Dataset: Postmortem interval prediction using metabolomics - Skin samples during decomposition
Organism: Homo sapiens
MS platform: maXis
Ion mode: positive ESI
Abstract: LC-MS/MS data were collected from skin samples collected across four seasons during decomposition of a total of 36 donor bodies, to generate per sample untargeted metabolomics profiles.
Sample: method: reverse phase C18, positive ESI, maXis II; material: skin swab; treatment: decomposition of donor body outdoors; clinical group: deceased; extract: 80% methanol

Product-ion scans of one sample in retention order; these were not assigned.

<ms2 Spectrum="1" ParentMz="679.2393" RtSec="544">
<mzs>229.174 267.175 307.186 337.064 337.103 338.101 365.134 366.143 676.466 676.578</mzs>
<intensities>0.108 0.077 0.074 0.112 0.506 0.128 1.000 0.257 0.087 0.112</intensities>
</ms2>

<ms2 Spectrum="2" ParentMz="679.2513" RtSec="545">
<mzs>115.079 171.104 337.105 338.109 365.042 365.134 366.144 676.599 677.392 677.497</mzs>
<intensities>0.078 0.072 0.529 0.173 0.100 1.000 0.281 0.090 0.099 0.128</intensities>
</ms2>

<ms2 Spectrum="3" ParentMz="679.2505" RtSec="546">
<mzs>337.101 338.102 339.258 365.137 366.144 393.307 429.261 676.570 677.485 677.515</mzs>
<intensities>0.368 0.155 0.074 1.000 0.257 0.066 0.069 0.080 0.101 0.136</intensities>
</ms2>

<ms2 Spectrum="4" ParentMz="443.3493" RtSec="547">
<mzs>83.087 137.133 152.064 221.144 259.037 307.258 344.335 389.156 441.332 443.349</mzs>
<intensities>0.112 0.108 0.123 0.093 0.106 0.097 0.093 0.106 0.110 1.000</intensities>
</ms2>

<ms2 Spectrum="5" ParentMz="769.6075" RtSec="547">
<mzs>260.240 309.285 750.570 751.538 766.428 766.513 766.585 767.484 767.564 769.614</mzs>
<intensities>0.136 0.065 0.061 0.048 0.059 0.074 0.125 0.046 0.092 1.000</intensities>
</ms2>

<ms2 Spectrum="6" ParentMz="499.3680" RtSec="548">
<mzs>95.088 124.117 125.094 139.025 193.106 246.060 339.340 450.086 480.464 499.373</mzs>
<intensities>0.163 0.157 0.141 0.149 0.143 0.211 0.166 0.183 0.138 1.000</intensities>
</ms2>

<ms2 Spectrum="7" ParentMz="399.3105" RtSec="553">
<mzs>121.065 161.132 299.236 339.101 353.378 381.385 383.418 397.318 397.368 399.306</mzs>
<intensities>0.217 0.078 0.110 0.134 0.099 0.115 0.107 0.102 0.327 1.000</intensities>
</ms2>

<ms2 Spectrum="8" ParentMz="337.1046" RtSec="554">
<mzs>179.179 227.215 277.205 282.288 321.256 321.318 335.173 335.275 337.105</mzs>
<intensities>0.030 0.007 0.027 0.029 0.036 0.034 0.016 0.025 1.000</intensities>
</ms2>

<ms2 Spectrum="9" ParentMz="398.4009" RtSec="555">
<mzs>199.123 203.179 282.280 299.252 337.095 337.118 380.390 381.283 382.427 398.407</mzs>
<intensities>0.218 0.168 0.179 0.164 0.156 0.237 0.191 0.206 0.195 1.000</intensities>
</ms2>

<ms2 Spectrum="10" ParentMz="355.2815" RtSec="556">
<mzs>130.996 135.079 310.302 355.279</mzs>
<intensities>0.071 0.086 0.086 1.000</intensities>
</ms2>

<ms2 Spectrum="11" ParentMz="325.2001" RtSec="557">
<mzs>137.007 175.154 238.873 266.159 323.079 323.194 325.201</mzs>
<intensities>0.169 0.163 0.230 0.200 0.139 0.081 1.000</intensities>
</ms2>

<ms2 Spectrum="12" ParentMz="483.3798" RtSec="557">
<mzs>131.048 227.146 267.270 299.308 307.251 323.253 381.290 463.388 467.440 483.379</mzs>
<intensities>0.087 0.230 0.186 0.062 0.122 0.064 0.101 0.126 0.083 1.000</intensities>
</ms2>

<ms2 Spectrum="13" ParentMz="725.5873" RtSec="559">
<mzs>137.137 173.119 309.268 381.260 663.444 685.417 707.577 723.417 723.570 725.591</mzs>
<intensities>0.038 0.039 0.036 0.040 0.040 0.057 0.039 0.048 0.280 1.000</intensities>
</ms2>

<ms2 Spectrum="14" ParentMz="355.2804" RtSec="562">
<mzs>269.231 353.225</mzs>
<intensities>0.815 1.000</intensities>
</ms2>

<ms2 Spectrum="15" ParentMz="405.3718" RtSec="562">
<mzs>153.057 163.073 182.105 195.142 223.170 251.131 251.168 265.199 317.285 338.071</mzs>
<intensities>0.775 1.000 0.675 0.638 0.550 0.725 0.600 0.487 0.763 0.563</intensities>
</ms2>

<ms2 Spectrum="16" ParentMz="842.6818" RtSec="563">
<mzs>260.233 662.607 663.605 680.618 681.577 681.623 839.655 840.592 840.659 842.690</mzs>
<intensities>0.271 0.386 0.208 1.000 0.220 0.286 0.947 0.384 0.909 0.292</intensities>
</ms2>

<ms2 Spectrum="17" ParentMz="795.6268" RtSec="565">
<mzs>124.078 161.101 227.201 310.275 337.103 513.280 792.621 793.526 793.577 795.621</mzs>
<intensities>0.040 0.044 0.146 0.046 0.051 0.042 0.069 0.059 0.073 1.000</intensities>
</ms2>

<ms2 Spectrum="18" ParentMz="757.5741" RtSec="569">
<mzs>204.143 227.208 247.060 294.188 337.102 347.240 411.359 754.640 755.555 757.578</mzs>
<intensities>0.155 0.113 0.114 0.104 0.110 0.138 0.141 0.199 0.177 1.000</intensities>
</ms2>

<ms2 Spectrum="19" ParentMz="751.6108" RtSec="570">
<mzs>88.049 175.099 184.204 225.092 227.207 283.257 284.254 493.386 748.663 751.602</mzs>
<intensities>0.048 0.050 0.052 0.062 0.134 0.116 0.062 0.049 0.057 1.000</intensities>
</ms2>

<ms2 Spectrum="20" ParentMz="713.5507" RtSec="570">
<mzs>99.083 115.050 117.093 158.127 175.135 447.273 710.623 711.536 711.567 713.549</mzs>
<intensities>0.038 0.038 0.055 0.038 0.050 0.039 0.049 0.042 0.053 1.000</intensities>
</ms2>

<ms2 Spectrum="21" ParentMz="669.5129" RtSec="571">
<mzs>179.143 233.076 321.672 325.185 373.074 501.400 600.577 666.583 667.483 669.518</mzs>
<intensities>0.050 0.060 0.058 0.080 0.045 0.055 0.054 0.050 0.090 1.000</intensities>
</ms2>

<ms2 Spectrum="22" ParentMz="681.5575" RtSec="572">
<mzs>309.278 337.109 338.094 338.117 365.132 366.124 366.155 679.548 679.576 681.557</mzs>
<intensities>0.049 0.091 0.056 0.071 0.771 0.070 0.121 0.089 0.108 1.000</intensities>
</ms2>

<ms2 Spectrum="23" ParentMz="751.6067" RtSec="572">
<mzs>227.157 227.197 251.215 262.251 263.254 283.267 284.267 749.448 749.510 751.601</mzs>
<intensities>0.039 0.117 0.032 0.062 0.041 0.046 0.066 0.047 0.053 1.000</intensities>
</ms2>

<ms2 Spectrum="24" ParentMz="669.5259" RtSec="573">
<mzs>229.196 257.143 365.132 400.280 402.219 648.592 667.471 667.531 667.583 669.524</mzs>
<intensities>0.053 0.044 0.058 0.054 0.043 0.045 0.045 0.055 0.068 1.000</intensities>
</ms2>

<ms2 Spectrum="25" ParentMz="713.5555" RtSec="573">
<mzs>77.059 115.072 117.090 259.225 299.161 425.305 456.815 505.330 710.603 711.606</mzs>
<intensities>0.623 1.000 0.713 0.615 0.574 0.738 0.566 0.533 0.574 0.681</intensities>
</ms2>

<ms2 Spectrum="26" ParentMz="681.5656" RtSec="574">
<mzs>337.097 365.132 366.110 366.142 367.140 399.303 406.158 679.485 679.551 681.562</mzs>
<intensities>0.231 0.264 0.051 0.136 0.053 0.042 0.031 0.029 0.048 1.000</intensities>
</ms2>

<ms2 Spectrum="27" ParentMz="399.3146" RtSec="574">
<mzs>91.049 97.106 105.018 109.060 126.113 189.170 215.171 291.359 315.299 337.090</mzs>
<intensities>0.754 1.000 0.815 0.769 1.000 0.954 0.754 0.923 0.723 0.800</intensities>
</ms2>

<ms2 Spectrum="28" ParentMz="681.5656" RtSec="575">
<mzs>309.292 337.106 338.115 339.110 365.138 366.140 367.127 678.543 679.539 681.564</mzs>
<intensities>0.038 0.251 0.101 0.025 0.536 0.184 0.025 0.025 0.101 1.000</intensities>
</ms2>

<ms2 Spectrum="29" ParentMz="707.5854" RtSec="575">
<mzs>117.092 175.125 227.193 319.243 365.133 366.156 371.251 704.588 705.519 707.583</mzs>
<intensities>0.106 0.063 0.146 0.067 0.500 0.184 0.065 0.092 0.128 1.000</intensities>
</ms2>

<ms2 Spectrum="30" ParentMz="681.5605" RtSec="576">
<mzs>337.059 337.105 338.087 338.117 365.133 366.139 367.150 678.509 679.550 681.563</mzs>
<intensities>0.042 0.237 0.066 0.040 0.705 0.118 0.029 0.032 0.049 1.000</intensities>
</ms2>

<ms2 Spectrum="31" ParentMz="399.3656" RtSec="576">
<mzs>106.075 109.026 109.065 151.141 161.138 178.125 204.146 231.174 381.343 399.368</mzs>
<intensities>0.115 0.100 0.305 0.110 0.106 0.095 0.106 0.104 0.123 1.000</intensities>
</ms2>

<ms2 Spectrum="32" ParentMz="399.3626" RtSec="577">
<mzs>97.065 147.113 161.137 171.117 173.122 177.130 187.143 285.256 289.277 397.371</mzs>
<intensities>0.733 0.578 0.819 0.716 0.595 0.905 0.638 0.586 0.586 1.000</intensities>
</ms2>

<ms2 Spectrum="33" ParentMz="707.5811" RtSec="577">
<mzs>87.048 227.193 283.264 284.264 365.091 365.136 366.122 383.372 705.567 707.574</mzs>
<intensities>0.059 0.075 0.061 0.084 0.100 0.422 0.099 0.048 0.077 1.000</intensities>
</ms2>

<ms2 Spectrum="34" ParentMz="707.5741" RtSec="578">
<mzs>227.211 283.203 365.064 365.138 366.120 366.142 367.147 369.370 427.218 707.571</mzs>
<intensities>0.097 0.046 0.051 0.468 0.071 0.076 0.059 0.053 0.084 1.000</intensities>
</ms2>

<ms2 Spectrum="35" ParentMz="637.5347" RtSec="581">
<mzs>128.117 161.117 262.243 263.257 337.092 398.297 443.328 635.433 635.502 637.540</mzs>
<intensities>0.064 0.042 0.053 0.057 0.060 0.047 0.046 0.053 0.104 1.000</intensities>
</ms2>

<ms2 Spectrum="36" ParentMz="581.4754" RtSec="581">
<mzs>95.080 141.084 177.149 255.237 262.239 359.119 390.278 395.369 562.520 579.487</mzs>
<intensities>0.476 0.562 0.461 0.398 0.640 0.429 0.445 0.484 1.000 0.719</intensities>
</ms2>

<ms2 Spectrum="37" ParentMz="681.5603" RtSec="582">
<mzs>175.131 337.098 338.074 338.106 365.132 366.138 367.136 413.335 679.544 681.561</mzs>
<intensities>0.024 0.178 0.052 0.054 0.239 0.058 0.033 0.024 0.028 1.000</intensities>
</ms2>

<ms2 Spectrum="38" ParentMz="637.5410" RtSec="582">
<mzs>83.059 262.192 307.267 308.316 325.206 351.320 399.275 634.510 635.515 637.535</mzs>
<intensities>0.051 0.062 0.053 0.061 0.097 0.065 0.057 0.057 0.225 1.000</intensities>
</ms2>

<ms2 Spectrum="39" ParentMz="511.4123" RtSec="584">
<mzs>179.131 227.133 228.148 255.224 271.263 319.814 343.014 390.256 393.203 509.412</mzs>
<intensities>0.411 1.000 0.266 0.540 0.387 0.427 0.371 0.403 0.411 0.258</intensities>
</ms2>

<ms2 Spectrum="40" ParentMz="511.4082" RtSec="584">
<mzs>227.129 227.155 243.779 253.268 254.230 261.030 317.814 485.764 509.495 511.409</mzs>
<intensities>0.222 0.172 0.076 0.105 0.146 0.126 0.096 0.087 0.196 1.000</intensities>
</ms2>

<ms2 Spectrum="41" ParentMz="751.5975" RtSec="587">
<mzs>183.109 291.218 381.288 391.334 413.272 469.273 493.324 748.633 749.582 751.601</mzs>
<intensities>0.033 0.039 0.035 0.034 0.042 0.061 0.036 0.053 0.043 1.000</intensities>
</ms2>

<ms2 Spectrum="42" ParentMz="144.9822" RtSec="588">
<mzs>121.965 123.949 144.981</mzs>
<intensities>0.453 0.102 1.000</intensities>
</ms2>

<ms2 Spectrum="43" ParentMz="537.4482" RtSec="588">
<mzs>217.167 227.200 251.809 266.995 284.820 381.812 489.786 489.813 535.327 537.443</mzs>
<intensities>0.047 0.061 0.048 0.069 0.072 0.082 0.106 0.074 0.055 1.000</intensities>
</ms2>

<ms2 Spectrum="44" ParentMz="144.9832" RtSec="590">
<mzs>103.956 117.974 121.966 131.957 144.985</mzs>
<intensities>0.069 0.088 0.809 0.069 1.000</intensities>
</ms2>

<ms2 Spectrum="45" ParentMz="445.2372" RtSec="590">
<mzs>107.938 132.985 284.908 294.092 333.085 335.368 403.219 443.327</mzs>
<intensities>0.151 0.302 0.117 0.151 0.369 0.190 0.235 1.000</intensities>
</ms2>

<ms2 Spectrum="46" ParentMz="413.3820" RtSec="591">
<mzs>80.059 91.021 95.077 97.064 109.062 110.069 171.113 191.183 271.968 273.222</mzs>
<intensities>0.248 0.274 0.283 1.000 0.609 0.404 0.374 0.435 0.265 0.252</intensities>
</ms2>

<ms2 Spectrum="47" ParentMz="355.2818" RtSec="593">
<mzs>132.084 134.999 207.139 245.171 327.099 352.997</mzs>
<intensities>0.797 0.724 0.739 1.000 0.652 0.290</intensities>
</ms2>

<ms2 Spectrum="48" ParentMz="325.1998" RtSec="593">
<mzs>158.968 269.114 325.198</mzs>
<intensities>0.126 0.058 1.000</intensities>
</ms2>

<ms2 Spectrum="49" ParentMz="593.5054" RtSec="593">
<mzs>252.885 261.114 293.024 307.257 337.108 338.096 396.367 591.400 591.454 593.504</mzs>
<intensities>0.098 0.112 0.092 0.094 0.140 0.096 0.086 0.132 0.074 1.000</intensities>
</ms2>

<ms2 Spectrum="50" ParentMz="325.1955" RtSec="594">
<mzs>141.934 158.965 205.078 223.207 270.139 325.195</mzs>
<intensities>0.075 0.114 0.066 0.111 0.046 1.000</intensities>
</ms2>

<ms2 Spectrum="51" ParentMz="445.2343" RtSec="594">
<mzs>179.055 206.893 221.073 226.937 259.029 311.005 344.169 443.256 443.327 445.239</mzs>
<intensities>0.143 0.091 0.123 0.105 0.123 0.118 0.102 0.109 0.245 1.000</intensities>
</ms2>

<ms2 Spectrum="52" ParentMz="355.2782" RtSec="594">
<mzs>194.215 201.964 221.951 226.932 242.842 332.981</mzs>
<intensities>0.346 0.365 1.000 0.885 0.769 0.827</intensities>
</ms2>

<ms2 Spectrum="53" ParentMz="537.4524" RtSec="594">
<mzs>264.277 282.264 338.060 363.773 400.748 502.494 520.445 520.489 535.469 537.451</mzs>
<intensities>0.146 0.159 0.136 0.232 0.136 0.134 0.146 0.227 0.156 1.000</intensities>
</ms2>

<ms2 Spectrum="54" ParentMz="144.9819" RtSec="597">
<mzs>84.961 103.952 114.958 117.969 119.974 121.966 123.975 132.967 135.974 144.981</mzs>
<intensities>0.055 0.060 0.065 0.065 0.051 0.987 0.049 0.146 0.069 1.000</intensities>
</ms2>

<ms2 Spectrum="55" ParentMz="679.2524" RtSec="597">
<mzs>79.988 244.099 247.079 337.030 337.103 338.112 339.094 365.135 366.129 437.143</mzs>
<intensities>0.044 0.048 0.050 0.077 0.696 0.048 0.054 1.000 0.322 0.045</intensities>
</ms2>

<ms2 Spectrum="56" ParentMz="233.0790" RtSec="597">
<mzs>105.024 155.963 160.978 163.075 178.984 184.860 197.016 209.953 214.912 215.024</mzs>
<intensities>0.878 0.230 0.581 0.824 0.486 0.527 1.000 0.947 0.784 0.987</intensities>
</ms2>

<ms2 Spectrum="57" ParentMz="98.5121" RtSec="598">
<mzs>77.999 87.003 87.975 96.009</mzs>
<intensities>0.270 1.000 0.101 0.281</intensities>
</ms2>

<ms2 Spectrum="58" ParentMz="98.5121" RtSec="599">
<mzs>78.000 87.001 97.010 98.511</mzs>
<intensities>0.221 1.000 0.376 0.880</intensities>
</ms2>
